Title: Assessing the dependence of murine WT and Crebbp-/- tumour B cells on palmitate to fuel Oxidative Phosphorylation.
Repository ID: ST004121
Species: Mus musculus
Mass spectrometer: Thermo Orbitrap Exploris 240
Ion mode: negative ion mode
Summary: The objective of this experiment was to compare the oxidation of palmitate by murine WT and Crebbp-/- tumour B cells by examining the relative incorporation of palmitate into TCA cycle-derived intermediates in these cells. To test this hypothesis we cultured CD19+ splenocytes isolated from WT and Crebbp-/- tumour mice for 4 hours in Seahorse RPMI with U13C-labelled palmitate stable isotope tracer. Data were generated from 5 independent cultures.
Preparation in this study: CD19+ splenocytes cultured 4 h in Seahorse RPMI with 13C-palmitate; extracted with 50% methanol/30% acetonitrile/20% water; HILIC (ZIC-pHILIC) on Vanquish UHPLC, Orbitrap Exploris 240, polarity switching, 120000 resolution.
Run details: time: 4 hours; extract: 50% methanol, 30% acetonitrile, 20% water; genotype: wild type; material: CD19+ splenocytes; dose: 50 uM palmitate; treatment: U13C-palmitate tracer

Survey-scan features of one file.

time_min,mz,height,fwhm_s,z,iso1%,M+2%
7.93,195.051,1.3e5,33,-,-,-
7.93,193.021,1.1e5,9,-,-,-
7.93,300.081,8.4e4,6,-,-,-
7.93,424.033,5.7e4,9,-,-,-
7.93,347.053,3.6e4,9,-,-,-
7.95,368.038,1.5e5,10,-,-,-
7.98,235.954,9.8e4,16,-,-,-
7.99,272.883,4.2e5,4,-,-,-
7.99,195.906,2.6e5,4,-,-,-
7.99,540.054,6.5e4,15,-,-,-
7.99,684.084,4.8e4,7,-,-,-
7.99,366.035,4.1e4,26,-,-,-
7.99,312.012,4.0e4,7,-,-,-
8.01,364.985,3.8e4,12,-,-,-
8.01,216.088,3.7e4,51,-,-,-
8.02,147.049,6.9e5,9,-,-,-
8.02,662.102,3.6e5,12,1,26,8
8.02,350.040,1.4e5,8,-,-,-
8.02,324.094,9.5e4,10,-,-,-
8.02,653.140,6.7e4,10,-,-,-
8.02,306.064,6.5e4,6,-,-,-
8.02,411.090,5.2e4,34,-,-,-
8.02,121.041,5.0e4,53,-,-,-
8.02,561.128,4.0e4,6,-,-,-
8.04,152.535,9.3e4,10,-,-,-
8.04,321.130,8.0e4,10,-,-,-
8.04,344.023,7.0e4,7,-,-,-
8.04,193.014,4.2e4,64,-,-,-
8.04,750.234,3.8e4,11,-,-,-
8.04,846.231,3.8e4,6,-,-,-
8.04,366.005,3.4e4,6,-,-,-
8.05,311.093,1.7e5,12,-,-,-
8.05,635.143,1.6e5,8,-,-,-
8.05,307.074,1.1e5,11,-,-,-
8.05,657.125,6.7e4,7,-,-,-
8.05,824.249,6.0e4,6,-,-,-
8.05,728.253,5.4e4,11,-,-,-
8.05,410.050,5.1e4,11,-,-,-
8.05,76.520,4.7e4,11,-,-,-
8.05,426.035,4.3e4,6,-,-,-
8.05,431.091,4.1e4,7,-,-,-
8.05,312.972,3.6e4,15,-,-,-
8.07,517.164,3.5e5,12,1,17,9
8.07,539.146,2.7e5,12,1,20,10
8.07,309.087,2.0e5,11,-,-,-
8.07,613.160,2.0e5,7,1,25,-
8.07,304.061,1.7e5,14,-,-,-
8.07,310.090,1.6e5,11,-,-,-
8.07,165.058,1.1e5,33,-,-,-
8.07,272.089,1.1e5,11,-,-,-
8.07,344.032,5.8e4,13,-,-,-
8.07,488.027,5.1e4,9,-,-,-
8.07,446.091,3.6e4,5,-,-,-
8.08,99.045,1.1e5,27,-,-,-
8.08,166.023,7.1e4,57,-,-,-
8.08,167.066,5.5e4,31,-,-,-
8.08,476.115,4.6e4,12,-,-,-
8.08,357.071,4.4e4,12,-,-,-
8.08,491.076,4.0e4,9,-,-,-
8.10,151.063,4.2e5,6,-,-,-
8.10,321.087,2.2e5,12,1,13,-
8.10,305.045,1.5e5,9,-,-,-
8.10,322.018,1.3e5,19,-,-,-
8.10,477.118,6.3e4,13,-,-,-
8.10,381.122,6.1e4,23,-,-,-
8.10,201.040,4.5e4,83,-,-,-
8.10,636.146,3.9e4,6,-,-,-
8.10,281.045,3.7e4,6,-,-,-
8.10,708.182,3.4e4,9,-,-,-
8.10,500.103,3.3e4,10,-,-,-
8.12,379.116,1.2e5,21,-,-,-
8.12,499.100,6.1e4,10,-,-,-
8.12,184.002,4.5e4,16,-,-,-
8.12,478.122,3.8e4,9,-,-,-
8.12,382.126,3.5e4,19,-,-,-
8.12,297.153,3.4e4,22,-,-,-
8.13,497.093,9.9e4,14,1,29,-
8.13,172.993,5.3e4,44,-,-,-
8.13,590.204,4.3e4,23,-,-,-
8.13,326.125,3.9e4,38,-,-,-
8.15,169.031,1.1e5,17,-,-,-
8.15,146.042,9.4e4,6,-,-,-
8.15,202.003,7.6e4,16,-,-,-
8.15,548.151,6.3e4,12,-,-,-
8.15,188.056,5.9e4,15,-,-,-
8.15,324.025,4.8e4,19,-,-,-
8.15,359.045,4.2e4,12,-,-,-
8.15,204.010,3.8e4,16,-,-,-
8.16,173.046,1.3e5,137,-,-,-
8.16,390.981,5.9e4,18,-,-,-
8.18,168.028,5.2e5,17,-,-,-
8.18,102.056,4.3e5,18,-,-,-
8.18,103.999,2.9e5,228,-,-,-
8.18,104.035,2.4e5,12,-,-,-
8.18,338.066,1.4e5,13,-,-,-
8.18,526.169,1.4e5,9,1,54,-
8.18,361.147,1.3e5,12,-,-,-
8.18,528.175,1.3e5,10,-,-,-
8.18,340.073,1.3e5,9,-,-,-
8.18,475.111,1.2e5,14,-,-,-
8.18,129.039,1.0e5,10,-,-,-
8.18,530.182,8.9e4,9,-,-,-
8.18,531.186,6.3e4,9,-,-,-
8.18,550.158,5.9e4,13,-,-,-
8.18,192.023,5.7e4,65,-,-,-
8.18,293.099,5.3e4,8,-,-,-
8.18,105.066,5.2e4,13,-,-,-
8.18,335.060,4.5e4,9,-,-,-
8.18,532.188,4.2e4,8,-,-,-
8.18,355.035,4.1e4,9,-,-,-
8.18,203.056,3.7e4,141,-,-,-
8.19,319.094,4.7e5,9,-,-,-
8.19,74.025,4.1e5,14,-,-,-
8.19,359.140,3.9e5,11,-,-,-
8.19,316.084,3.5e5,9,-,-,-
8.19,320.098,3.1e5,9,-,-,-
8.19,139.007,2.6e5,48,-,-,-
8.19,339.069,1.8e5,11,-,-,-
8.19,130.042,1.7e5,10,-,-,-
8.19,103.059,1.3e5,12,-,-,-
8.19,341.076,1.2e5,9,-,-,-
8.19,568.222,9.4e4,12,1,42,-
8.19,333.053,9.0e4,8,-,-,-
8.19,104.063,8.9e4,9,-,-,-
8.19,322.073,8.7e4,9,-,-,-
8.19,250.020,6.4e4,12,-,-,-
8.19,551.161,5.6e4,10,-,-,-
8.19,132.049,5.6e4,10,-,-,-
8.19,191.056,5.5e4,28,-,-,-
8.19,333.062,5.4e4,8,-,-,-
8.19,343.083,5.1e4,8,-,-,-
8.19,265.148,5.0e4,13,-,-,-
8.19,570.228,4.4e4,13,-,-,-
8.19,334.065,4.0e4,6,-,-,-
8.19,336.063,3.9e4,8,-,-,-
8.19,486.122,3.8e4,6,-,-,-
8.19,297.113,3.5e4,7,-,-,-
8.19,301.023,3.5e4,61,-,-,-
8.21,318.091,5.0e5,9,-,-,-
8.21,128.035,4.6e5,15,-,-,-
8.21,360.144,2.1e5,11,-,-,-
8.21,321.101,1.9e5,9,-,-,-
8.21,337.063,1.9e5,10,-,-,-
8.21,529.179,9.4e4,10,-,-,-
8.21,322.105,9.2e4,9,-,-,-
8.21,331.046,9.2e4,9,1,35,-
8.21,280.020,7.7e4,7,-,-,-
8.21,321.015,7.5e4,17,-,-,-
8.21,188.963,6.6e4,10,-,-,-
8.21,295.106,6.2e4,9,-,-,-
8.21,266.940,6.2e4,9,-,-,-
8.21,362.151,5.9e4,11,-,-,-
8.21,331.055,5.8e4,10,-,-,-
8.21,383.084,5.6e4,7,-,-,-
8.21,296.109,4.3e4,5,-,-,-
8.21,491.108,3.6e4,6,-,-,-
8.21,488.129,3.6e4,6,-,-,-
8.22,214.049,5.7e5,8,1,6,-
8.22,147.030,5.2e5,21,-,-,-
8.22,146.048,2.3e5,4,-,-,-
8.22,110.985,2.3e5,11,-,-,-
8.22,183.971,2.2e5,6,-,-,-
8.22,245.971,2.1e5,7,-,-,-
8.22,146.050,8.6e4,6,-,-,-
8.22,247.978,8.2e4,11,-,-,-
8.22,185.977,7.8e4,6,-,-,-
8.22,323.022,6.3e4,19,-,-,-
8.22,327.997,5.4e4,11,-,-,-
8.22,425.136,5.3e4,7,-,-,-
8.22,334.056,4.9e4,9,-,-,-
8.22,323.108,4.5e4,6,-,-,-
8.22,166.058,4.5e4,7,-,-,-
8.22,361.051,4.0e4,8,-,-,-
8.22,372.971,3.4e4,17,-,-,-
8.24,170.035,2.6e5,16,-,-,-
8.24,397.988,1.3e5,18,-,-,-
8.24,399.995,7.6e4,7,-,-,-
8.24,204.051,7.0e4,11,-,-,-
8.24,342.079,6.9e4,10,-,-,-
8.24,552.164,4.3e4,9,-,-,-
8.24,266.005,4.3e4,14,-,-,-
8.24,261.073,3.8e4,6,-,-,-
8.24,186.041,3.4e4,66,-,-,-
8.25,320.011,2.9e5,18,-,-,-
8.25,171.038,1.2e5,16,-,-,-
8.25,172.041,8.1e4,16,-,-,-
8.25,136.991,8.1e4,49,-,-,-
8.25,307.115,8.1e4,7,-,-,-
8.25,184.974,5.1e4,7,-,-,-
8.25,549.154,3.8e4,10,-,-,-
8.27,272.883,3.5e5,7,-,-,-
8.27,195.906,2.2e5,6,-,-,-
8.27,116.929,1.9e5,7,-,-,-
8.27,208.020,8.9e4,19,-,-,-
8.27,210.027,4.6e4,20,-,-,-
8.27,380.119,4.6e4,17,-,-,-
8.27,331.119,4.2e4,8,-,-,-
8.27,357.071,3.8e4,6,-,-,-
8.29,134.037,7.1e5,4,-,-,-
8.29,135.040,4.2e5,3,-,-,-
